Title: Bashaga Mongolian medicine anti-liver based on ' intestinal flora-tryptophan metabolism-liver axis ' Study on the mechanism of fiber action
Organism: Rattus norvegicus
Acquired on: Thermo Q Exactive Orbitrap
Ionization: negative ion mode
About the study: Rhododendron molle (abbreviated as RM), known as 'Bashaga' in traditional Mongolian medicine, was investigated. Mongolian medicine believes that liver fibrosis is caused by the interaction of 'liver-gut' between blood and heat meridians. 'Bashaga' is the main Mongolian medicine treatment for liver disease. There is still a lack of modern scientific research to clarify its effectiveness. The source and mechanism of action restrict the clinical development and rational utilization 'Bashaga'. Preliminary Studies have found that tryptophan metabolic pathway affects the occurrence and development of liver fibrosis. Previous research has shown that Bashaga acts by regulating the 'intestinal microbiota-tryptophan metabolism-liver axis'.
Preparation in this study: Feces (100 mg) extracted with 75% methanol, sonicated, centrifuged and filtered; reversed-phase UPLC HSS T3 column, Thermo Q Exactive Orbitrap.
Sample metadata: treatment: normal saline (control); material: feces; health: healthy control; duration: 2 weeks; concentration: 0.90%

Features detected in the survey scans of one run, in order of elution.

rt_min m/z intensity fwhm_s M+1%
4.40 473.327 1.8e6 17 33
4.40 391.180 1.1e6 17 22
4.40 941.510 6.5e5 11 50
4.40 279.614 5.7e5 17 30
4.44 291.124 2.3e6 9 18
4.44 287.223 1.3e6 9 -
4.47 229.144 4.3e7 9 12
4.47 225.149 1.8e6 9 11
4.47 251.126 1.5e6 11 12
4.47 329.069 7.4e5 9 -
4.47 346.059 5.7e5 6 -
4.47 211.133 5.3e5 9 -
4.47 671.276 5.0e5 11 39
4.47 675.306 4.9e5 13 35
4.51 331.249 8.4e6 15 18
4.51 453.262 1.2e6 28 28
4.51 503.338 4.9e5 11 27
4.51 359.280 4.9e5 13 22
4.54 257.082 1.8e6 9 15
4.58 375.185 2.9e6 9 21
4.58 489.322 2.4e6 9 34
4.58 409.172 5.9e5 11 22
4.62 471.312 5.6e6 9 32
4.62 453.286 2.2e6 9 28
4.62 911.501 4.8e5 7 45
4.65 407.280 1.6e6 13 26
4.65 327.218 1.4e6 11 24
4.69 521.349 5.2e5 11 40
4.73 498.290 9.9e5 9 31
4.76 245.895 7.0e5 72 -
4.84 267.160 1.2e6 9 16
4.84 421.260 1.1e6 11 27
4.84 313.239 7.3e5 9 20
4.87 377.201 1.1e6 11 24
4.87 551.269 8.7e5 13 36
4.91 221.081 2.3e6 9 14
4.91 484.303 8.0e5 9 23
4.94 473.327 3.0e6 11 33
4.94 141.867 1.5e6 20 -
4.94 487.307 9.5e5 9 33
